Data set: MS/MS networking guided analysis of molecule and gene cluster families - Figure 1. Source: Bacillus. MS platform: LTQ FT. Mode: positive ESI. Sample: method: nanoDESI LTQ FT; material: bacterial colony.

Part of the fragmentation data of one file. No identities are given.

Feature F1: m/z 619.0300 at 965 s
367.908 15
438.315 24
455.368 14
456.181 20
487.338 13
498.097 16
503.237 14
544.149 20
545.943 19
558.043 20
559.154 46
560.223 23
571.980 13
574.145 31
575.146 20
576.135 16
582.487 14
588.288 12
600.177 100
601.145 86
602.178 47
608.965 17

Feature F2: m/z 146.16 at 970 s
58.115 5
72.135 48
75.137 22
112.232 15
127.997 3
129.110 100

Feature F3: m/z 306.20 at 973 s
140.111 6
174.037 37
175.098 6
176.189 4
188.202 100
204.156 10
208.190 4
215.100 4
217.088 5
218.158 5
219.160 5
234.160 16
245.193 12
246.210 18
247.172 7
259.208 14
260.169 7
261.138 5
262.256 12
287.189 45
288.185 40
289.262 15

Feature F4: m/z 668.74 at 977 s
505.488 23
520.096 23
527.312 37
538.354 15
549.089 16
551.346 17
552.294 16
567.256 22
569.118 33
588.375 21
594.009 19
605.505 15
607.318 17
608.179 26
622.518 18
623.266 34
624.150 23
625.114 19
649.183 100
650.105 93
651.119 49
652.206 17

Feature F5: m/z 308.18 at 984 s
175.133 6
179.096 8
190.117 9
192.099 4
195.244 6
205.180 3
208.023 100
234.201 4
235.162 4
239.184 3
246.958 7
248.047 4
249.163 5
261.173 4
262.237 3
263.170 9
264.158 3
272.265 5
289.126 24
290.129 52
291.152 10
299.281 5

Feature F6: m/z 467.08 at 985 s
286.308 14
304.246 24
305.149 25
310.384 16
338.289 10
346.021 28
366.249 14
367.150 10
368.132 12
376.204 21
404.158 10
406.046 94
407.289 24
422.227 18
423.366 11
424.181 11
430.277 10
437.364 10
448.198 100
449.178 51
450.252 15
456.983 15

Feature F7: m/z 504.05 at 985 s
243.231 7
261.194 7
323.175 16
324.083 6
332.246 7
372.097 6
383.242 11
384.186 7
385.161 9
386.099 8
418.820 7
435.301 7
443.199 7
444.243 10
459.249 13
460.296 8
468.314 12
469.354 7
485.289 47
486.301 100
487.322 26
494.920 8

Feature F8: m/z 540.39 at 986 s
292.142 17
377.091 12
383.215 11
384.053 11
392.109 11
408.218 12
411.172 11
421.250 14
424.251 16
426.244 10
439.100 26
440.043 21
442.207 14
449.114 17
479.191 14
481.102 15
495.245 25
496.180 14
521.260 100
522.195 63
523.179 25
530.065 18

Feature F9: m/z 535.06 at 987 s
192.061 32
346.018 10
365.187 14
372.294 14
405.143 10
414.208 12
416.181 11
417.298 10
419.280 14
435.160 17
444.165 10
460.121 12
472.160 9
474.036 13
476.185 9
490.166 29
491.260 12
492.206 11
516.197 100
517.158 46
518.092 15
525.035 22

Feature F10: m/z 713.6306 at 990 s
509.109 14
527.216 32
543.001 36
565.263 13
584.227 14
592.382 33
593.380 15
595.131 20
598.199 13
638.182 24
652.070 16
653.293 24
655.331 14
656.252 14
668.387 39
669.599 19
676.203 19
677.123 17
694.071 81
695.052 100
696.159 46
697.173 46

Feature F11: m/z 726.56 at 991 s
383.286 17
384.176 40
527.197 25
543.172 17
545.775 33
579.292 18
595.242 20
606.170 18
626.124 17
634.806 18
635.975 19
651.303 18
665.271 17
667.108 21
669.358 32
681.205 20
682.205 32
683.338 16
690.258 23
707.209 70
708.262 100
709.196 77

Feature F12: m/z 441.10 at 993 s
278.206 13
293.258 17
299.275 21
308.174 34
312.118 17
322.186 15
323.093 19
325.175 22
326.348 15
343.345 15
350.303 17
380.180 23
381.156 30
396.300 22
397.292 24
404.084 14
405.178 13
422.185 88
423.221 100
424.233 30
430.955 25
432.028 25

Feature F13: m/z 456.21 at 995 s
258.171 6
275.075 10
276.116 14
294.240 7
308.067 21
309.261 6
324.141 5
366.136 6
372.254 3
396.200 4
398.213 5
409.034 3
409.959 3
411.081 6
412.170 4
413.370 4
420.304 6
437.499 21
438.268 100
439.213 15
440.208 3
445.870 4

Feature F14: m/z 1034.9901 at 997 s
607.860 39
628.413 65
650.556 44
705.598 54
710.213 36
726.886 47
798.328 46
828.386 42
851.629 55
892.480 60
914.152 63
915.080 48
927.838 33
961.953 47
973.367 36
989.945 41
991.650 55
1004.835 60
1014.096 33
1016.615 100
1017.296 87
1027.248 33

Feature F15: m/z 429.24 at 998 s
248.097 28
249.120 26
257.274 12
266.097 11
267.069 15
268.273 11
296.255 11
301.244 12
338.174 14
339.113 23
348.414 13
350.854 13
368.195 19
369.078 17
384.238 15
385.180 15
393.286 14
410.183 94
411.219 100
412.185 32
419.013 18
420.094 15

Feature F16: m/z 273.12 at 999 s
156.073 100
175.140 4
192.094 5
194.211 2
195.168 4
201.168 9
212.205 6
213.193 22
214.214 3
226.102 3
227.048 3
228.032 11
229.157 4
237.276 3
238.075 2
242.250 3
243.237 2
254.134 17
255.162 32
256.296 6
263.267 8
264.143 17

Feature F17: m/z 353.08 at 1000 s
171.032 8
223.204 12
249.138 11
253.196 7
262.146 13
263.097 21
272.055 52
292.073 20
293.101 10
298.287 17
306.253 8
307.218 10
308.167 15
309.122 10
316.283 42
317.186 11
323.239 8
334.247 86
335.210 100
336.243 8
343.664 22
344.428 8

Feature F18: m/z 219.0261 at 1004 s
104.092 100
120.143 3
132.164 2
160.175 6
163.051 3
174.178 4
175.136 32
176.089 4
177.216 4
178.053 2
184.152 2
185.071 2
200.156 5
200.930 2
202.199 22
203.143 25
204.226 3

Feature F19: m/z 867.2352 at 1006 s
505.455 8
525.417 13
543.160 20
544.292 12
616.945 9
665.333 10
687.238 13
688.241 27
689.253 14
705.283 67
706.279 93
707.319 23
739.984 8
807.193 83
808.223 100
809.257 59
810.307 13
824.436 22
825.398 10
849.380 31
850.267 38
851.313 25

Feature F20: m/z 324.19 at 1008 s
142.995 10
195.103 10
203.097 5
205.900 8
208.161 4
209.186 5
211.196 4
224.104 100
225.069 5
235.263 7
249.231 3
251.239 4
261.260 4
263.059 15
264.244 7
265.176 7
279.208 9
280.145 4
288.102 4
305.242 36
306.142 50
307.158 15

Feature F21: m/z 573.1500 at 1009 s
230.117 18
381.202 11
409.896 25
416.239 10
425.382 10
426.315 10
435.186 10
441.233 11
457.551 18
459.276 13
471.056 11
473.269 15
498.198 15
512.162 19
513.424 13
528.279 19
529.018 13
536.259 11
542.237 14
554.166 100
555.152 78
556.133 31

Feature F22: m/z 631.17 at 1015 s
384.033 19
467.484 18
468.281 33
471.184 15
483.476 15
488.153 16
494.304 16
515.234 18
530.334 14
531.184 18
557.991 17
570.200 46
571.086 15
572.238 20
586.464 57
594.425 14
595.151 20
600.256 19
612.207 93
613.155 100
614.085 58
621.060 18

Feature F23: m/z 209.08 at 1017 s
123.101 18
125.152 24
136.146 25
137.087 10
139.066 9
140.165 32
148.987 9
151.193 12
153.149 11
162.114 16
163.129 10
164.082 15
165.055 63
166.065 59
168.169 12
187.880 9
190.065 74
191.128 100
192.151 99
193.125 9
199.914 43
200.804 21

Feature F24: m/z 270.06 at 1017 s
134.075 5
136.070 28
137.079 27
141.121 8
152.107 89
156.139 10
170.166 76
210.214 12
211.188 87
212.157 5
223.164 5
224.210 6
225.207 8
226.093 7
227.175 11
228.192 11
234.247 4
237.190 4
251.141 37
252.139 63
253.193 100
254.194 8

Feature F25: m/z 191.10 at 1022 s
112.075 23
123.059 13
129.050 25
130.047 63
131.109 12
144.073 12
147.105 4
153.150 2
154.147 3
155.198 25
172.101 24
173.117 100
174.140 18
174.963 3

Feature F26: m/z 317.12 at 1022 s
144.116 11
145.184 4
147.162 2
158.165 2
175.202 3
196.105 6
203.202 2
217.187 5
227.153 2
228.078 3
249.120 2
257.257 2
271.229 2
272.341 5
273.345 4
274.191 20
280.125 3
298.150 12
299.169 100
300.259 44

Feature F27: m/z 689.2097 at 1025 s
347.190 23
348.275 19
349.211 4
365.144 19
366.138 19
467.320 3
468.334 3
509.243 30
510.234 74
511.289 16
527.283 33
528.292 100
529.254 20
570.220 6
591.175 3
629.433 13
630.316 67
631.302 22
646.269 4
671.530 5
672.313 27
673.315 12

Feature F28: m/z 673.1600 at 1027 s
330.224 19
347.317 32
348.249 25
509.417 48
510.382 98
511.255 21
540.279 13
552.367 17
557.134 16
598.034 18
599.165 18
600.223 19
612.192 12
613.157 16
614.280 27
628.253 21
629.214 14
630.261 17
642.096 24
654.214 100
655.219 53
656.190 31

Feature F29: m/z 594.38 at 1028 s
346.117 39
383.974 9
430.270 9
431.189 17
432.255 14
446.233 11
464.319 12
478.240 8
494.954 9
503.145 11
520.080 9
521.189 11
533.255 10
534.203 15
548.557 10
549.374 21
550.235 13
557.404 13
575.251 100
576.237 52
577.082 38
581.259 11

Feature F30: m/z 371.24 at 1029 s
118.160 22
147.186 4
158.147 4
190.066 4
191.074 6
199.167 4
207.984 7
235.088 6
242.218 4
254.305 100
256.282 4
269.996 9
272.062 4
280.047 6
281.134 16
310.093 8
311.251 7
326.208 4
327.308 5
352.164 19
353.154 25
354.240 12

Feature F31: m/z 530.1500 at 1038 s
347.092 21
348.250 20
349.283 51
365.156 26
366.204 23
367.237 60
368.135 13
400.095 7
401.258 7
409.170 10
414.244 7
416.244 8
429.202 13
455.206 7
467.305 7
468.391 9
469.275 46
470.358 7
485.309 17
511.215 100
512.208 44
513.195 15

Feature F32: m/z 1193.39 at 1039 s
705.249 6
706.217 7
849.462 2
850.228 2
867.365 10
868.283 17
869.311 3
970.505 3
1011.441 8
1012.341 18
1013.251 6
1029.284 13
1030.325 51
1031.331 19
1072.305 7
1073.414 5
1131.370 14
1132.375 100
1133.355 33
1134.422 6
1174.324 12
1175.306 3

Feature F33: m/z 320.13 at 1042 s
186.160 5
188.181 11
191.217 5
201.103 9
204.114 62
226.212 12
229.164 15
230.137 5
246.089 7
251.008 6
259.164 17
260.203 15
261.156 42
262.180 15
273.166 8
274.122 11
275.152 11
276.172 14
283.046 10
301.208 100
302.185 65
303.313 40

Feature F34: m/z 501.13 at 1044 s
338.265 23
352.309 14
353.077 12
368.095 19
369.252 13
371.152 14
372.153 12
380.210 23
381.158 14
385.339 26
401.089 12
427.072 13
440.292 14
455.260 12
456.251 17
457.202 14
464.169 13
465.357 12
482.244 100
483.236 83
484.193 16
491.701 16

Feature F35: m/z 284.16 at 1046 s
140.078 9
152.087 18
170.083 8
182.236 6
184.090 9
192.135 8
193.140 100
194.100 14
209.227 5
212.225 12
238.171 8
239.129 10
240.063 9
248.277 6
254.167 6
256.222 7
257.254 12
265.157 59
266.210 41
267.304 17
268.324 9
274.307 46

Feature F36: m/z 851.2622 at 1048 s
347.177 18
348.287 12
509.304 29
510.281 46
511.242 15
527.235 35
528.248 49
529.149 16
671.324 18
672.335 50
673.237 19
689.238 32
690.278 98
691.285 37
692.401 7
732.356 12
791.536 18
792.315 100
793.315 43
794.290 10
834.349 19
835.328 11

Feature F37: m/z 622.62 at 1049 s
299.177 26
365.374 18
459.357 16
460.362 19
492.249 23
493.303 28
501.315 17
508.441 17
509.298 21
521.159 19
522.164 15
531.346 17
548.312 16
561.132 21
562.226 17
577.033 32
578.088 29
579.169 31
603.321 100
604.265 94
605.341 36
612.801 23

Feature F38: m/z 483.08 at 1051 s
308.105 13
320.146 24
335.158 11
336.159 25
354.276 15
363.345 18
365.191 13
367.200 13
382.252 12
383.301 13
384.178 11
422.120 18
423.152 21
426.412 11
437.426 11
438.281 14
439.222 21
464.230 100
465.215 92
466.158 19
473.120 23
474.194 14

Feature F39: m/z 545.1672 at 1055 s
364.210 18
381.140 13
382.109 22
397.156 16
398.156 12
413.243 12
415.279 14
416.239 17
429.240 12
454.001 13
470.180 15
484.201 13
498.183 11
499.479 15
500.277 21
501.154 19
508.296 15
509.280 11
525.660 19
526.279 100
527.237 55
528.094 41

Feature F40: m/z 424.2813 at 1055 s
237.199 100
243.086 22
265.165 31
266.241 47
277.239 15
282.189 16
292.119 12
296.153 11
310.216 21
339.245 13
363.181 13
364.124 12
365.191 21
378.238 13
379.082 11
380.200 11
387.229 30
388.221 13
405.234 80
406.186 71
407.278 26
414.356 12

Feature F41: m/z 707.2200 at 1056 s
525.202 18
526.190 21
543.206 35
544.202 34
559.087 26
574.334 17
577.156 16
586.179 15
588.674 16
632.884 18
645.241 20
646.085 20
647.286 26
661.318 18
662.340 23
663.329 16
669.747 14
670.557 15
687.284 46
688.305 100
689.193 45
690.060 19

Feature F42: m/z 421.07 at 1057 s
240.234 18
241.013 94
246.060 19
259.152 13
270.123 14
280.136 16
287.147 100
304.323 28
305.242 13
308.189 15
331.048 15
360.198 28
361.121 16
375.130 14
376.149 18
377.204 19
384.255 13
402.195 88
403.222 78
404.163 49
410.899 21
411.908 13

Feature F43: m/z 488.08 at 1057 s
325.295 18
326.248 15
341.285 12
356.231 13
367.311 25
368.094 43
370.206 14
373.271 15
389.329 12
397.260 13
398.073 25
413.243 18
428.057 43
441.106 12
443.177 25
444.303 16
451.362 12
452.366 13
469.207 87
470.239 100
471.272 22
478.504 15

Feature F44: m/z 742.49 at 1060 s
335.175 11
429.277 11
460.233 11
527.272 12
562.256 14
594.196 13
595.088 20
596.258 14
612.282 11
613.407 13
621.544 12
626.587 13
681.320 14
682.211 12
697.343 11
698.215 28
699.200 13
705.454 17
712.347 15
723.198 45
724.215 100
725.252 35

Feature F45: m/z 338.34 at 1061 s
156.175 9
205.101 10
206.050 9
217.061 10
223.157 7
240.212 8
248.267 7
268.190 7
276.122 9
277.033 16
278.072 18
279.146 13
291.117 7
292.210 7
293.255 13
294.148 7
295.048 8
301.295 7
319.138 56
320.187 64
321.274 100
329.402 11

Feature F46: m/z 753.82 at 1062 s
411.264 26
429.167 68
430.122 15
527.122 17
573.299 24
592.305 17
593.268 39
606.154 17
607.171 26
623.191 19
679.135 22
680.156 16
692.395 19
693.272 27
694.228 19
709.325 42
717.045 17
718.162 22
734.440 31
735.238 100
736.327 95
737.347 20

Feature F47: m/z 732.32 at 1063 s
407.303 38
509.169 47
510.237 15
551.185 18
552.231 16
564.181 14
569.243 54
570.202 23
571.121 16
611.282 17
616.266 18
617.525 17
642.226 14
671.218 50
672.202 30
687.149 27
688.153 26
689.249 13
696.303 17
713.243 77
714.305 100
715.282 41

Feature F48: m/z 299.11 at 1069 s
136.078 35
137.178 7
156.140 9
170.198 8
178.993 6
209.157 10
211.139 24
225.126 14
237.234 6
239.077 25
240.174 5
252.238 7
253.174 11
254.193 16
255.191 10
263.070 7
268.913 5
271.118 45
280.120 39
281.152 100
282.246 18
290.845 7

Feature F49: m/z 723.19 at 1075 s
380.205 15
561.245 24
576.278 16
590.298 14
594.123 16
602.189 19
603.193 15
605.187 16
632.246 17
633.118 13
648.073 17
649.088 15
654.242 14
661.321 15
662.076 15
678.445 28
679.343 15
686.127 24
687.123 16
704.249 78
705.288 100
706.334 31

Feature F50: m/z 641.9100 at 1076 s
460.407 28
467.325 15
478.710 20
510.282 15
520.784 15
526.239 15
527.256 22
529.344 16
543.275 16
567.079 16
580.139 30
582.130 16
583.058 16
596.244 26
597.210 20
598.067 20
610.837 15
612.052 15
622.379 60
623.327 100
624.285 53
625.150 35

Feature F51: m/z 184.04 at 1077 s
123.142 7
137.152 7
139.185 4
140.092 21
141.106 2
142.084 6
153.117 4
162.805 3
165.104 39
166.096 100
167.173 4
175.150 4

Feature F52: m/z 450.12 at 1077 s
223.118 31
227.129 15
269.063 18
280.148 10
330.189 55
332.106 16
342.326 10
359.073 12
360.025 27
365.036 14
381.075 38
389.454 15
390.154 86
403.030 100
404.005 13
405.127 13
414.299 16
431.162 35
432.179 55
433.162 22
440.430 19
441.451 14

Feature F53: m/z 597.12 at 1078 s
263.196 13
272.256 22
344.148 47
353.183 46
425.275 43
434.322 100
481.174 16
506.285 50
507.190 22
515.341 69
524.205 14
526.612 15
536.421 15
538.177 16
539.042 18
552.248 23
553.257 25
566.256 32
578.296 93
579.240 57
580.006 27
587.344 33

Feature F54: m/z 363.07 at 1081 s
230.119 11
233.167 7
248.256 8
249.192 8
261.961 100
263.061 13
264.081 8
272.072 32
272.914 31
281.261 7
302.316 10
303.188 8
304.095 7
316.140 7
317.117 7
318.088 14
319.069 13
332.157 7
344.162 62
345.171 46
346.251 14
353.799 10

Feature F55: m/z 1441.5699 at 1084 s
704.303 52
954.324 84
980.695 89
1029.454 56
1105.827 68
1175.533 51
1192.556 88
1200.071 72
1278.494 86
1283.037 54
1289.578 68
1319.129 70
1321.047 65
1325.955 51
1352.395 54
1362.581 69
1380.286 69
1381.228 53
1401.316 92
1407.062 82
1409.871 58
1414.494 100

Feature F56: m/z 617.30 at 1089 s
487.231 6
497.905 5
501.326 8
513.388 4
516.244 10
518.289 4
542.084 6
543.256 13
544.404 5
554.262 4
556.247 8
557.205 100
558.221 40
559.134 9
572.356 12
573.192 4
574.251 7
580.571 4
587.067 6
598.219 42
599.198 29
600.156 12

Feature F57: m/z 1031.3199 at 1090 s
688.112 6
705.441 5
706.347 10
707.224 3
850.127 17
851.209 3
867.211 9
868.276 26
869.307 12
910.326 4
911.298 3
914.233 2
969.261 9
970.300 100
971.323 25
972.324 9
986.294 2
1012.388 14
1014.108 2

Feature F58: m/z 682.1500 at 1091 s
520.191 15
534.153 16
535.145 17
543.119 13
544.703 15
563.023 17
581.266 15
582.143 16
583.171 13
591.141 17
607.109 39
608.161 19
609.120 15
621.026 35
622.270 16
637.002 36
638.188 27
644.980 15
651.024 19
663.122 100
664.130 43
665.311 29

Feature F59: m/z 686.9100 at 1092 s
434.343 55
515.333 24
523.752 17
525.040 21
543.370 19
555.252 15
557.300 21
585.979 16
588.355 17
605.469 22
613.036 27
614.138 17
626.019 25
641.130 27
642.200 29
643.209 27
649.497 15
657.127 17
667.243 51
668.078 100
669.109 42
670.020 29

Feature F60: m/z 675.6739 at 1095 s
467.159 13
494.113 22
512.384 19
513.524 12
519.462 13
527.074 21
557.217 16
559.276 22
574.946 53
576.111 15
601.092 13
602.176 19
603.149 12
614.341 21
630.286 29
631.252 28
632.102 15
644.318 13
656.258 100
657.190 93
658.137 55
659.047 31

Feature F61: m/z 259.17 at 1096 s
122.868 5
140.126 26
141.162 20
144.186 14
169.155 9
191.068 5
195.213 5
197.215 5
198.248 8
199.145 9
200.145 20
212.092 4
213.224 32
214.175 20
215.203 6
222.138 17
223.187 12
229.767 6
240.172 34
241.165 100
242.256 33
243.244 6

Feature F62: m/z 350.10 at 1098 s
203.221 8
208.033 7
221.105 11
230.204 48
252.104 7
259.866 10
262.105 7
275.189 8
285.907 7
288.144 15
289.122 20
290.181 57
291.227 7
303.244 8
305.053 10
306.255 16
313.148 7
314.253 19
331.151 41
332.188 100
333.197 15
340.898 9

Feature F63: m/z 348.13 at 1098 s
136.038 28
185.086 99
219.146 12
227.132 21
228.092 10
230.221 10
231.190 10
232.130 27
246.081 22
247.128 13
248.064 65
258.171 11
287.115 14
288.155 17
303.212 16
304.141 14
317.268 10
318.322 13
319.219 13
329.152 100
330.144 93
331.245 19
